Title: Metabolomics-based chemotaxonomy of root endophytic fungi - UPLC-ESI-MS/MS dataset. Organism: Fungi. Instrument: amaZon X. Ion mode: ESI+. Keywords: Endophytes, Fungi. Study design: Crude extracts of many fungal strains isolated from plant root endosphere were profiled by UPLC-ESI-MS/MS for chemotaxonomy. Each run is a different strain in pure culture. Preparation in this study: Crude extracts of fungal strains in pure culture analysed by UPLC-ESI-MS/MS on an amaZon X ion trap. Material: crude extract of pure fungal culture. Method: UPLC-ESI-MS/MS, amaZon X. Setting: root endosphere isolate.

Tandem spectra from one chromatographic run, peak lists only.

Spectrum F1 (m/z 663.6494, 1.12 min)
strong (>30%): 551.239 607.282 608.247
medium (5-30%): 495.164 552.253 608.444
weak (<5%): 496.251 497.178 551.817 552.741 553.058 599.563 607.806 609.204 609.450 618.856

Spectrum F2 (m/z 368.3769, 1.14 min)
strong (>30%): 350.036
medium (5-30%): 331.988 342.157 351.100
weak (<5%): 223.116 236.005 242.811 246.022 255.200 264.991 273.714 287.928 310.053 322.967 325.864 326.835 334.115 339.934 347.061 350.808 351.972 352.225

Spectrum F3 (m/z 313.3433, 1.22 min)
strong (>30%): 137.116 222.161 295.099 296.270 299.959
medium (5-30%): 108.918 114.082 117.022 123.143 173.053 179.084 181.178 185.053 204.053 221.217 239.068 253.923 257.109 276.803 283.022 290.313 296.031

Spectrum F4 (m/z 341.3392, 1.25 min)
strong (>30%): 111.147 114.053 127.990 133.006 242.039 248.959 258.116 279.115 282.977 285.027 286.991 290.990 291.307 296.241 298.047 298.974 299.842 300.092 313.926 316.741 322.965 325.083

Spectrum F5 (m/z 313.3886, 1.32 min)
strong (>30%): 239.134 250.084 254.057 257.223 266.022 275.147 277.263 286.147 286.928 294.116 295.176 295.954 296.360
medium (5-30%): 137.068 187.053 201.210 222.015 252.085 253.772 281.980 290.897 297.063

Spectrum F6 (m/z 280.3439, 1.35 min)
strong (>30%): 180.053
medium (5-30%): 109.074 147.995 149.001 151.178 153.003 161.109 163.958 167.118 173.959 181.038 182.071 232.107 245.030 247.119 248.961 262.130 263.239 264.181
weak (<5%): 210.024 217.169 239.183

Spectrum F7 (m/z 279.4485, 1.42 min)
strong (>30%): 180.069
medium (5-30%): 119.978 125.031 148.908 153.075 182.075 189.022 201.196 204.971 218.969 220.094 221.156 230.214 234.878 261.177 263.175
weak (<5%): 148.039 163.985 177.030 231.076 243.272 248.204

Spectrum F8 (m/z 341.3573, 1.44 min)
strong (>30%): 109.115 186.084 214.024 227.897 241.069 247.147 256.991 265.147 268.928 280.960 282.058 285.337 286.960 319.898 322.023 323.021 325.866 329.772
medium (5-30%): 103.134 223.928 240.147 246.023

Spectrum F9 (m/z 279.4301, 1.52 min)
strong (>30%): 180.036
medium (5-30%): 133.101 147.140 153.055 173.036 175.178 182.023 184.086 218.977 219.886 234.003 249.124 261.034 263.304 263.896
weak (<5%): 117.017 120.038 164.022 224.241 234.963 252.209 261.867

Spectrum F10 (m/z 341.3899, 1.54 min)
strong (>30%): 109.096 110.928 117.085 121.147 135.022 165.199 196.928 207.206 208.928 237.928 244.272 270.116 270.991 294.011 294.991 296.210 298.940 302.084 309.017 315.929 323.859 336.803

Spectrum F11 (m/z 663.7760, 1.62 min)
strong (>30%): 551.267 607.289 608.279
medium (5-30%): 495.284 496.238 552.231 607.660 609.345
weak (<5%): 339.148 552.571 553.245 570.086 588.991 602.149 617.051 626.148 636.900 644.317 644.793 645.028 654.210 656.491

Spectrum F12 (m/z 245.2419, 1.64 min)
strong (>30%): 185.027 199.143 217.072 227.096
medium (5-30%): 120.114 120.890 121.122 134.022 151.178 153.115 157.022 160.084 171.083 172.985 175.053 183.084 184.069 198.053 201.991 203.114 209.241 226.006

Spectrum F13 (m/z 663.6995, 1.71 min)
strong (>30%): 551.258 607.251 608.260
medium (5-30%): 495.210 552.261 598.932
weak (<5%): 334.150 496.286 546.091 551.600 553.243 590.373 607.566 617.022 618.121 619.900 631.913 635.260 640.309 641.644 647.040 647.382

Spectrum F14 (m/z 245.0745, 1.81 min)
strong (>30%): 120.135 183.021 188.982 199.101 217.030 227.091
medium (5-30%): 121.053 147.102 149.084 159.070 172.084 184.983 186.115 187.059 200.233 203.022 204.928 208.992 215.231 226.118 228.023 242.116

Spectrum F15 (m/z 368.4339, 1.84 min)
strong (>30%): 350.019
medium (5-30%): 275.274 307.118 309.993 324.084 327.965 339.837 342.023 346.710 347.928 351.009 351.279 359.157
weak (<5%): 232.275 241.929 249.241 266.927 296.116 341.030 355.070 355.906 364.065

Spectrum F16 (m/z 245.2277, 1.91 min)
strong (>30%): 199.116 217.093 227.038
medium (5-30%): 107.022 120.095 127.116 130.051 157.053 159.022 167.021 171.178 173.035 175.084 182.960 184.994 186.085 200.186 202.991 209.094 226.084 228.024 235.928

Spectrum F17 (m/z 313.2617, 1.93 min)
strong (>30%): 145.178 238.963 293.994 294.249 295.093 296.168
medium (5-30%): 149.053 161.134 171.116 200.803 225.147 229.053 239.763 257.136 268.209 282.928 284.178 284.834 285.995 291.965 293.678 303.334

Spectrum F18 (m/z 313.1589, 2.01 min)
strong (>30%): 251.272 295.113 296.235
medium (5-30%): 111.991 141.928 202.146 225.115 228.897 257.187 258.225 265.990 267.241 269.161 277.170 279.186 285.965 289.904 293.900 296.991 297.368 302.897 309.178

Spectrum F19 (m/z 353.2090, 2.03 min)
strong (>30%): 165.011 214.941 284.983 320.980 334.093
medium (5-30%): 139.178 157.147 221.027 286.004 307.119 310.944 313.147 317.054 323.056 324.327 324.996 327.061 333.662 335.092 335.981 337.063 337.267

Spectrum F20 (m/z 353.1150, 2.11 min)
strong (>30%): 165.028 214.975 284.990 306.007 334.080 335.005 336.141
medium (5-30%): 166.002 174.997 216.014 217.001 224.022 228.147 235.928 261.054 287.071 296.105 307.138 321.040 322.017 325.865 333.210

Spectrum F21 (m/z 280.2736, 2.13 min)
strong (>30%): 180.077
medium (5-30%): 148.007 153.060 181.058 182.045 201.162 218.988 219.911 234.994 245.093 258.299 261.062 262.087 263.154
weak (<5%): 136.115 141.991 150.010 163.147 204.999 225.091 243.002 250.022

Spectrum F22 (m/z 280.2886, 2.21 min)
strong (>30%): 180.073
medium (5-30%): 120.095 148.078 153.007 154.125 177.135 182.064 183.168 199.147 205.866 207.106 219.960 243.181 244.241 245.204 257.987 261.177 262.077 263.259 264.118
weak (<5%): 146.928 225.084

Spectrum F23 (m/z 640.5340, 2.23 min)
strong (>30%): 196.128 214.105 564.853 582.091 610.653 621.794
medium (5-30%): 396.897 443.084 494.931 500.241 528.413 550.877 588.585 603.959 610.978 611.310 612.283 613.022 615.164 621.054 621.549 634.897

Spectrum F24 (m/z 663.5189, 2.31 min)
strong (>30%): 551.255 607.326
medium (5-30%): 495.222 496.262 552.263 553.218 608.278 608.459
weak (<5%): 332.042 334.009 497.189 549.269 551.740 553.455 600.031 602.009 607.802 609.239 618.098 618.289 633.073 640.705

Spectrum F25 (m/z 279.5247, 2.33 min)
strong (>30%): 180.000
medium (5-30%): 136.178 148.102 148.916 153.056 162.044 168.109 181.105 182.098 198.979 218.970 235.773 236.030 252.033 263.253 264.965
weak (<5%): 154.104 177.158 217.059 223.897 233.012 261.151

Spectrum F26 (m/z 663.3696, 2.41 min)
strong (>30%): 551.231 607.289 608.296
medium (5-30%): 495.141 552.243 618.183 631.076 645.744
weak (<5%): 396.460 496.147 496.344 505.866 601.862 604.169 606.559 607.580 616.057 617.787 640.701 646.168 647.327 648.370

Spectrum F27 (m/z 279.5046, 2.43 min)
strong (>30%): 180.047
medium (5-30%): 133.098 148.007 153.057 167.897 177.990 182.165 205.044 219.036 220.076 231.871 235.949 238.170 245.116 248.004 261.134 263.138
weak (<5%): 150.075 176.938 197.022 252.085 261.880

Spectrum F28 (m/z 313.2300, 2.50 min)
strong (>30%): 125.116 153.084 187.022 201.054 201.245 206.897 209.146 215.116 241.928 249.990 251.120 257.218 274.834 276.240 279.084 285.867 290.240 294.054 295.057 295.911 296.271 297.990

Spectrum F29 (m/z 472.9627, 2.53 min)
strong (>30%): 207.048 233.985 235.965 310.116 311.014 337.143 338.166 339.083 340.122 374.086 382.108 393.772 399.309 428.010 430.392 436.035 443.148 444.259 445.271 446.307 453.169 455.245

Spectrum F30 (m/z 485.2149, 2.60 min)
strong (>30%): 353.940 358.000 438.043 449.084 454.083 456.089
medium (5-30%): 243.956 325.819 356.950 366.894 385.022 396.100 404.960 420.953 425.130 436.057 448.016 455.112 455.346 457.098 457.291 467.200

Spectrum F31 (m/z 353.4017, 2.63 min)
strong (>30%): 285.025 334.967
medium (5-30%): 165.061 214.968 286.037 307.061 308.033 317.007 321.111 324.033 325.223 326.990 334.055 334.240 335.372 336.030 337.066
weak (<5%): 157.116 216.989 245.289 317.976 329.397

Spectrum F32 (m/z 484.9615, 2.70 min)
strong (>30%): 325.896 336.926 357.040 368.092 421.084 453.012 454.109 456.027 456.923 458.234 459.055 466.099
medium (5-30%): 190.908 274.984 327.866 358.019 382.116 407.099 436.841 438.045 457.100 464.064

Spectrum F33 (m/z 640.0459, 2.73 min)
strong (>30%): 196.049 310.080 358.272 527.237 606.194 608.370
medium (5-30%): 214.118 292.093 311.116 555.303 564.815 567.213 593.826 595.115 595.923 596.960 609.014 611.240 615.356 620.211 620.820 621.781

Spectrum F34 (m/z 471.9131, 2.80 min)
strong (>30%): 233.966 253.834 308.128 310.034 336.157 337.123 338.168 340.390 442.243 442.735 444.198 445.212 452.101 453.988
medium (5-30%): 207.060 261.948 265.006 363.931 394.398 398.186 409.066 455.358

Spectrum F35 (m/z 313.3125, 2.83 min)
strong (>30%): 145.060 177.058 188.045
medium (5-30%): 116.986 146.079 167.024 178.137 254.859 268.040 274.025 276.772 294.197 296.337 309.900
weak (<5%): 110.121 123.131 234.960 239.243 247.114 256.018 267.241 295.765

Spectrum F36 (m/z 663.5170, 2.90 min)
strong (>30%): 551.252 607.286
medium (5-30%): 495.192 552.233 589.033 608.306 609.219 643.895
weak (<5%): 496.214 553.234 604.142 607.966 615.585 616.455 617.082 630.152 634.287 636.088 639.556 644.927 645.273 647.287

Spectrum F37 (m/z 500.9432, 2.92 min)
strong (>30%): 233.942 337.111 338.139 339.126 455.916 468.078 468.985 469.961 470.981 472.259 473.264 482.984 483.890
medium (5-30%): 226.029 442.081 454.026 456.207 471.314 474.235 477.570 480.118 484.113

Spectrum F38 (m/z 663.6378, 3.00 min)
strong (>30%): 551.286 552.282 607.281 608.298
medium (5-30%): 495.144 496.265 607.489 609.286 617.001 618.695 646.301
weak (<5%): 247.116 384.993 553.269 571.149 587.948 589.167 619.235 625.594 628.916 647.124 648.336

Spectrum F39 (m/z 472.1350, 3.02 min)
strong (>30%): 233.983 310.130 338.227 444.282 445.209
medium (5-30%): 236.017 281.967 282.709 311.184 312.179 336.117 337.178 340.021 340.182 419.284 426.132 443.119 445.524 446.072 447.898 450.387 452.914

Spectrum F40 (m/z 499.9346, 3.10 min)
strong (>30%): 336.119 337.109 338.117 339.137 468.051 472.232 473.334
medium (5-30%): 189.934 233.973 240.090 339.983 436.081 436.294 444.459 453.179 454.328 469.030 470.160 471.231 476.667 481.072 481.991

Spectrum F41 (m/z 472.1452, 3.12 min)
strong (>30%): 234.008 310.128 340.109 426.181 428.100 444.203 445.219 454.081
medium (5-30%): 311.068 312.132 336.092 337.970 354.946 384.141 412.090 433.092 439.041 445.371 446.262 453.002 455.865 456.269

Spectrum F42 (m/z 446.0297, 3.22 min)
strong (>30%): 310.091 312.081 370.934 384.992 387.050 399.131 419.042 427.020 429.141 430.996
medium (5-30%): 178.061 250.912 283.859 312.985 361.025 366.730 375.428 389.243 402.460 425.928 432.483 435.504

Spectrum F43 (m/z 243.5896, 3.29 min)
strong (>30%): 183.080
medium (5-30%): 117.147 164.914 184.050 185.107 186.172 189.180 199.107 223.983 227.061
weak (<5%): 159.146 165.056 182.115 214.996 226.100

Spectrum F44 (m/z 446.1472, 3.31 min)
strong (>30%): 258.147 310.025 310.974 312.030 322.031 366.800 375.897 384.095 398.214 398.946 400.827 401.112 403.072 416.928 418.079 419.035 425.405 426.986 427.271 429.162 430.044 436.303

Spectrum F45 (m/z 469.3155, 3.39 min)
strong (>30%): 451.135 452.134 453.116
medium (5-30%): 155.060 214.117 215.142 232.115 283.104 315.233 323.145 324.109 334.159 336.150 340.130 433.120 434.143 435.098 440.065 442.152
weak (<5%): 220.048 266.050 454.064

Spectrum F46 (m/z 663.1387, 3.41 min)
strong (>30%): 551.231 552.262 607.303 608.287
medium (5-30%): 495.224 549.242 611.744 616.538 617.257 646.318
weak (<5%): 495.381 496.230 572.107 574.303 607.787 615.959 621.995 625.303 634.162 645.058 645.914 658.416

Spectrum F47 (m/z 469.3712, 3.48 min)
strong (>30%): 451.185 452.174
medium (5-30%): 209.067 214.119 232.120 283.016 323.192 334.049 335.009 335.218 340.169 380.991 384.155 385.818 424.207 434.132 440.139 441.071 442.139 450.039 451.831 453.178

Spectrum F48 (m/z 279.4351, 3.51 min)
strong (>30%): 180.057 260.021 261.082
medium (5-30%): 148.017 149.995 153.089 174.943 175.213 179.114 187.980 191.992 200.022 201.011 207.012 220.055 230.038 230.214 237.022 249.116 252.169 262.141 263.294

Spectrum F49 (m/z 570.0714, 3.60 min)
strong (>30%): 419.091 420.098 462.053 462.978 489.527 496.234 507.100 507.945 524.045 550.961 551.906 552.846
medium (5-30%): 269.931 445.014 506.891 509.046 532.341 534.012 534.908 535.180 537.277 553.703

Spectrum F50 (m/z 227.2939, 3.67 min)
strong (>30%): 183.013
medium (5-30%): 113.928 139.174 151.174 164.959 181.078 184.058 190.990 199.022 209.019 209.177 223.960

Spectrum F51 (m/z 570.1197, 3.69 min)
strong (>30%): 334.088 360.006 466.796 468.709 473.086 496.076 507.016 507.930 508.924 521.953 524.997 525.919 533.648 539.308 543.561 546.892 550.990 551.791 552.377 553.997
medium (5-30%): 288.014 320.904

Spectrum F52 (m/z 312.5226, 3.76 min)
strong (>30%): 145.090 176.053 177.022 187.997 257.226 284.053 293.088
medium (5-30%): 109.129 157.116 172.221 204.844 234.037 276.304 277.053 279.107 285.893 292.843 293.686 293.936 294.809 296.024 298.003

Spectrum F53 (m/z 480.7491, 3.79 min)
strong (>30%): 233.065 255.004 419.043 419.995 433.919 434.935 436.031 437.007 438.962 451.951 452.139 452.995 461.030 462.012 462.997
medium (5-30%): 414.989 420.833 428.868 433.004 456.883 457.342 464.111

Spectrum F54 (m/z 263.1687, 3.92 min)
strong (>30%): 244.997
medium (5-30%): 217.035 246.001
weak (<5%): 218.006

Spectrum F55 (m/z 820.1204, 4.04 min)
strong (>30%): 471.946 499.906 572.845 589.838 801.846
medium (5-30%): 427.949 472.954 500.882 549.874 571.807 573.850 590.817 799.851 800.792 802.868 817.861
weak (<5%): 487.952 528.872 570.888 587.934 591.842 776.932

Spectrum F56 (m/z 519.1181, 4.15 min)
strong (>30%): 270.965 503.214
medium (5-30%): 271.969 502.051
weak (<5%): 177.100 221.124 252.942 265.051 415.323 499.789 500.127 500.789 501.140 504.181

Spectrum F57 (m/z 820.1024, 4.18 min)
strong (>30%): 416.076 508.031 549.847 550.336 563.775 569.982 574.097 589.783 685.306 696.433 697.304 725.785 744.741 754.678 772.878 774.087 783.063 783.964 794.738 794.935 800.119 808.936

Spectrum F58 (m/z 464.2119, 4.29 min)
strong (>30%): 389.925 419.214 436.089 445.011 446.103 447.066 448.085
medium (5-30%): 185.135 267.108 313.081 331.053 374.972 375.199 378.129 402.814 407.968 418.030 420.143 421.044 437.116 438.049 440.491

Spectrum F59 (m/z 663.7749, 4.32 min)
strong (>30%): 551.251 607.303 608.293
medium (5-30%): 495.255 552.256 609.328 643.945 644.938 645.891 646.955
weak (<5%): 389.041 496.231 531.882 572.855 581.381 588.878 615.988 617.060 630.979 632.033 646.366 662.233

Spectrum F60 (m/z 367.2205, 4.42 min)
strong (>30%): 317.010 334.980
medium (5-30%): 317.975 335.948 348.969
weak (<5%): 319.049 336.986 349.991

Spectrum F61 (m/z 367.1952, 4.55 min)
strong (>30%): 316.953 334.976
medium (5-30%): 317.958 335.955 348.933
weak (<5%): 348.020 349.137 350.102

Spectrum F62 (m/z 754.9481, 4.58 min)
strong (>30%): 380.210 388.994 518.856 519.912 611.199 611.768 613.209 624.933 625.873 656.946 691.102 706.953 710.882 717.935 718.961 721.857 724.524 731.169 732.210 734.910 735.656 736.765

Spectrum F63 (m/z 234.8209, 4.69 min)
strong (>30%): 191.026
medium (5-30%): 146.959 148.022 163.210 164.991 175.101 176.990 177.181 178.101 188.179 189.016 189.128 189.962 191.990 199.084 204.985 207.056 215.169 216.041 216.923 217.111
weak (<5%): 220.166
